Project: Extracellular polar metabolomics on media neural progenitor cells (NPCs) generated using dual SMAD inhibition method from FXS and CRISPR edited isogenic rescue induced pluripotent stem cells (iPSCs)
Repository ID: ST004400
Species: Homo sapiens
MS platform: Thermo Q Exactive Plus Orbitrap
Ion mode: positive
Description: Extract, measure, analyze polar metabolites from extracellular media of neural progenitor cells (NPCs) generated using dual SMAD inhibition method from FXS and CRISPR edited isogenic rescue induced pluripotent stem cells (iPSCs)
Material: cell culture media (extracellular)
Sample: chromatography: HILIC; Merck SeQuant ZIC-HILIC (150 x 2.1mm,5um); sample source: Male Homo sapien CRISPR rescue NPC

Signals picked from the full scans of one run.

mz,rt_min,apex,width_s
105.102,11.93,1.2e7,29
122.081,11.93,5.3e6,102
72.081,11.93,1.4e6,26
125.071,12.00,1.1e6,52
74.097,12.05,6.7e6,6
139.018,12.05,7.2e5,94
131.118,12.07,1.1e6,27
88.076,12.24,1.2e7,40
126.055,12.26,7.9e5,9
84.081,12.36,4.2e6,6
72.081,12.36,1.5e6,19
126.055,12.38,7.5e5,14
74.097,12.43,6.9e6,42
87.092,12.43,1.7e6,121
104.107,12.46,7.3e5,37
105.103,12.48,1.0e7,9
84.081,12.48,9.5e6,7
104.119,12.48,2.6e6,30
72.081,12.50,1.4e6,17
147.113,12.53,3.0e7,17
130.086,12.53,2.2e7,16
84.081,12.53,1.1e7,12
148.116,12.53,2.1e6,17
129.102,12.53,1.6e6,19
191.102,12.53,1.5e6,19
234.077,12.53,6.3e5,22
128.071,12.55,1.1e6,30
127.087,12.55,6.5e5,7
88.076,12.65,1.1e7,7
126.055,12.65,7.6e5,12
104.118,12.72,2.5e6,32
131.118,12.72,1.0e6,27
72.081,12.74,1.5e6,10
114.091,12.77,1.1e6,40
115.123,12.77,6.0e5,23
125.071,12.86,9.8e5,27
126.055,12.86,7.6e5,10
112.087,12.96,1.2e6,10
219.109,13.01,3.1e6,19
386.206,13.01,1.5e6,20
371.212,13.01,8.9e5,16
175.119,13.03,1.4e8,23
176.116,13.03,2.0e6,23
158.092,13.03,1.6e6,23
116.071,13.03,1.4e6,24
197.101,13.03,1.3e6,26
349.230,13.03,1.0e6,16
74.097,13.10,7.2e6,14
130.097,13.10,2.9e6,23
175.111,13.10,7.4e5,24
138.102,13.10,7.2e5,36
175.125,13.10,6.3e5,23
70.066,13.15,6.9e5,17
131.118,13.18,1.0e6,14
126.055,13.20,7.1e5,22
105.102,13.22,9.6e6,17
104.118,13.25,2.2e6,7
112.087,13.27,3.1e6,33
88.076,13.30,1.1e7,13
147.113,13.30,9.9e5,12
104.119,13.32,2.3e6,22
115.123,13.32,6.5e5,46
131.118,13.37,1.0e6,10
72.081,13.49,1.6e6,43
131.118,13.49,1.2e6,38
126.055,13.49,7.5e5,17
125.071,13.58,9.9e5,51
74.097,13.63,7.4e6,35
138.102,13.63,6.6e5,17
72.081,13.75,1.5e6,27
88.076,13.78,1.2e7,26
105.103,13.78,1.1e7,16
104.119,13.78,2.3e6,59
88.076,13.97,1.1e7,23
105.103,14.09,1.0e7,17
126.055,14.09,8.1e5,36
72.081,14.28,1.5e6,25
88.076,14.40,1.1e7,19
74.097,14.40,7.6e6,22
115.123,14.43,7.1e5,64
88.076,14.45,1.0e7,6
105.103,14.50,1.0e7,16
144.982,14.52,1.0e6,25
138.102,14.55,6.6e5,51
126.055,14.57,8.5e5,51
88.076,14.65,1.1e7,9
74.097,14.65,7.6e6,13
88.076,14.79,1.1e7,7
104.071,14.79,8.5e5,130
105.102,14.86,1.0e7,25
104.119,14.96,1.7e6,56
105.102,14.98,9.9e6,7
72.081,14.98,1.7e6,64
74.097,15.01,7.7e6,4
74.097,15.08,8.0e6,13
105.102,15.10,9.7e6,6
88.076,15.20,1.2e7,25
113.108,15.20,3.6e6,214
144.982,15.20,1.8e6,74
131.118,15.20,1.2e6,45
115.123,15.20,7.3e5,56
74.097,15.22,7.6e6,6
138.102,15.22,6.2e5,69
105.103,15.27,1.0e7,41
74.097,15.27,8.1e6,6
88.076,15.34,1.1e7,10
146.980,15.34,8.0e5,88
74.097,15.46,8.0e6,16
72.081,15.63,1.6e6,16
131.118,15.63,1.1e6,48
88.076,15.66,1.1e7,17
72.081,15.80,1.7e6,16
88.076,16.09,1.1e7,14
74.097,16.09,8.5e6,25
122.081,16.09,6.0e6,174
72.081,16.09,1.7e6,13
115.123,16.09,7.8e5,38
